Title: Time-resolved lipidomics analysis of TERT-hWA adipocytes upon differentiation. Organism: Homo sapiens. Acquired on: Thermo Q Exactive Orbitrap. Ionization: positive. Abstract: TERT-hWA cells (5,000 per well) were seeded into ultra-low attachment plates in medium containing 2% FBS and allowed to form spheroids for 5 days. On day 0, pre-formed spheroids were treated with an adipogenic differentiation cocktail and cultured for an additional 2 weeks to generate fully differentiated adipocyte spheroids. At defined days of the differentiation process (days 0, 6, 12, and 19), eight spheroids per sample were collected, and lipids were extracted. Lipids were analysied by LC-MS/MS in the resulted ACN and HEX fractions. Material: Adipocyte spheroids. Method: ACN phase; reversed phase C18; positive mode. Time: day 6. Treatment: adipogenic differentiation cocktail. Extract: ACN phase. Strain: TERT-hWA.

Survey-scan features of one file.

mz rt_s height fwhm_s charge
906.8270 1162 9.2e4 744 -
432.9190 1162 5.4e4 96 -
285.2427 1162 5.1e4 141 -
322.2228 1162 4.9e4 168 -
464.2933 1162 3.7e4 29 -
346.0320 1165 5.3e4 202 -
338.2319 1165 4.6e4 189 -
400.2976 1165 4.5e4 32 -
536.8031 1165 4.4e4 45 -
283.1755 1165 4.1e4 24 -
283.9733 1165 4.1e4 27 -
625.8493 1165 3.8e4 13 -
300.1137 1168 4.9e4 120 -
336.2383 1168 4.4e4 21 -
291.1566 1168 4.2e4 21 -
463.1311 1168 3.8e4 32 -
489.8766 1170 4.7e4 120 -
441.2106 1170 4.5e4 24 -
291.1932 1170 4.4e4 37 -
253.1049 1170 4.0e4 64 -
274.1885 1173 4.0e4 16 -
538.8004 1173 3.9e4 24 -
321.2056 1176 4.6e4 88 -
904.7454 1178 8.2e4 11 -
274.1714 1178 6.0e4 502 -
334.2953 1178 4.4e4 11 -
898.7894 1181 1.2e5 19 1
700.6284 1181 1.1e5 21 -
903.7416 1181 8.3e4 16 -
399.1785 1181 6.6e4 829 -
316.2121 1181 5.6e4 1135 -
693.8368 1181 4.7e4 109 -
385.2925 1181 4.2e4 32 -
457.3503 1181 4.1e4 40 -
514.8763 1184 6.0e4 694 -
557.4461 1184 5.9e4 435 -
846.7557 1184 5.4e4 11 -
399.2002 1184 4.8e4 58 -
267.2320 1184 4.7e4 130 -
563.8223 1184 4.7e4 77 -
301.1633 1184 4.5e4 35 -
322.2954 1184 4.2e4 24 -
306.2641 1184 3.7e4 16 -
694.8330 1186 1.1e5 836 -
974.8148 1186 7.3e4 728 -
265.1050 1186 4.8e4 24 -
896.7983 1189 1.2e5 839 -
877.7261 1189 1.0e5 21 1
872.7712 1189 9.0e4 19 1
268.1992 1189 4.5e4 35 -
964.7858 1192 8.4e4 756 -
768.7086 1192 6.9e4 16 -
773.6639 1192 5.9e4 11 -
431.2385 1197 5.5e4 58 -
838.8393 1200 1.5e5 837 -
291.1934 1200 4.3e4 29 -
1042.8026 1200 3.7e4 19 -
567.8926 1202 6.8e4 920 -
448.3505 1202 4.8e4 40 -
495.8343 1202 4.6e4 77 -
538.1638 1202 4.6e4 127 -
375.2141 1202 4.3e4 21 -
765.8370 1202 4.0e4 11 -
337.1624 1205 4.6e4 37 -
438.3491 1205 4.2e4 27 -
304.2123 1208 4.8e4 167 -
321.2404 1210 5.5e4 64 -
439.8723 1210 4.7e4 35 -
300.1136 1210 4.7e4 61 -
273.1389 1213 5.3e4 37 -
1032.7738 1213 5.1e4 72 -
286.2744 1213 5.1e4 162 -
285.1692 1213 4.9e4 80 -
604.7905 1213 4.9e4 50 -
601.4718 1213 4.5e4 66 -
616.8164 1216 1.0e5 945 -
462.1471 1216 6.8e4 173 -
389.3464 1216 4.8e4 42 -
888.7659 1216 4.6e4 21 -
357.2039 1216 4.4e4 58 -
392.2288 1216 4.0e4 37 -
344.0350 1218 5.0e4 98 -
402.8248 1218 4.8e4 85 -
295.1897 1218 4.5e4 16 -
330.2640 1218 4.5e4 61 -
638.6571 1221 4.5e4 27 -
446.8883 1224 8.5e4 947 -
353.1937 1224 4.3e4 61 -
274.1885 1226 5.1e4 66 -
833.2422 1226 5.0e4 24 -
399.2001 1229 4.9e4 64 -
322.2953 1229 4.8e4 21 -
291.1935 1229 4.3e4 19 -
409.2720 1232 5.4e4 287 -
439.8726 1232 4.7e4 29 -
322.2227 1232 4.7e4 29 -
625.8493 1232 4.4e4 32 -
263.0819 1232 4.1e4 24 -
283.1755 1234 5.0e4 58 -
441.2105 1234 4.4e4 40 -
438.3486 1234 4.0e4 19 -
558.8577 1237 1.5e5 946 -
853.7264 1237 1.0e5 34 -
921.7314 1237 5.1e4 13 -
555.1773 1237 4.2e4 29 -
431.9178 1239 1.2e5 954 -
848.7704 1239 1.1e5 34 1
291.1567 1242 4.6e4 21 -
895.7168 1245 8.4e4 13 -
269.0745 1245 6.3e4 949 -
328.2484 1245 6.1e4 279 -
803.5440 1245 5.8e4 130 -
420.2600 1245 5.5e4 468 -
954.7566 1245 5.4e4 58 -
341.2667 1245 4.6e4 72 -
427.2461 1247 5.5e4 415 -
830.8090 1247 5.0e4 85 -
538.1636 1247 4.9e4 24 -
736.5432 1250 7.5e4 27 -
730.5846 1250 5.9e4 13 -
375.2141 1250 4.3e4 40 -
457.3505 1250 4.2e4 19 -
735.5402 1253 9.6e4 16 -
368.2922 1253 5.2e4 58 -
628.1938 1253 4.6e4 74 -
431.2381 1253 4.0e4 45 -
286.1652 1255 4.1e4 56 -
796.7395 1258 8.4e4 16 -
801.6948 1258 6.8e4 16 -
295.9427 1258 5.7e4 367 -
273.1390 1258 4.7e4 42 -
448.3506 1261 5.8e4 19 -
389.3463 1261 5.3e4 56 -
301.1632 1261 4.2e4 61 -
268.1991 1261 3.9e4 21 -
321.2055 1263 5.5e4 98 -
289.1774 1263 4.9e4 29 -
855.8294 1263 4.7e4 42 -
289.1413 1263 4.4e4 34 -
436.8711 1263 4.3e4 27 -
267.2686 1266 5.0e4 32 -
560.4235 1266 4.4e4 61 -
267.2318 1266 4.0e4 27 -
499.9054 1269 8.6e4 916 -
585.4765 1269 4.9e4 21 -
803.5442 1269 4.7e4 19 -
310.9132 1271 6.4e4 774 -
613.1837 1271 5.3e4 64 -
344.1856 1271 4.2e4 19 -
489.8767 1271 4.2e4 34 -
750.7944 1274 1.1e5 911 -
350.2177 1274 4.9e4 27 -
761.8242 1274 4.5e4 24 -
349.2369 1274 3.8e4 21 -
556.9440 1277 5.2e4 104 -
339.1784 1277 4.3e4 64 -
562.5203 1277 4.0e4 16 -
346.0320 1279 5.0e4 19 -
326.2542 1279 4.8e4 48 -
264.9286 1282 8.3e4 1009 -
787.8419 1282 6.2e4 765 -
635.8801 1282 5.5e4 333 -
334.2227 1282 5.0e4 40 -
263.0817 1282 4.4e4 16 -
555.1772 1282 4.2e4 27 -
626.8453 1285 1.2e5 916 -
888.7660 1287 5.7e4 37 -
536.8034 1287 5.5e4 111 -
297.2790 1287 4.5e4 11 -
295.1897 1287 4.3e4 27 -
631.8093 1287 4.0e4 19 -
923.7465 1290 8.1e4 16 1
810.7528 1290 7.7e4 58 -
291.1935 1290 4.4e4 24 -
750.5595 1293 5.8e4 146 -
279.1802 1293 4.6e4 103 -
429.3193 1295 6.3e4 287 -
897.7317 1298 6.5e4 11 -
392.2287 1298 4.8e4 40 -
719.8546 1300 8.5e4 839 -
322.2228 1300 6.3e4 29 -
309.2838 1300 5.1e4 27 -
606.7877 1300 4.5e4 29 -
601.4720 1300 4.4e4 69 -
263.0817 1300 4.3e4 13 -
761.8246 1300 4.1e4 21 -
702.5370 1303 5.6e4 412 -
421.8889 1303 5.0e4 106 -
348.2022 1303 4.9e4 13 -
1032.7736 1303 4.7e4 35 -
281.2110 1303 4.5e4 13 -
407.2794 1308 4.6e4 45 -
376.0603 1308 4.5e4 37 -
336.2382 1308 4.4e4 13 -
583.8798 1311 1.5e5 906 -
855.7424 1311 1.2e5 16 1
850.7858 1311 1.2e5 19 1
752.7914 1311 6.8e4 694 -
286.2743 1311 5.6e4 29 -
402.3582 1311 5.5e4 45 -
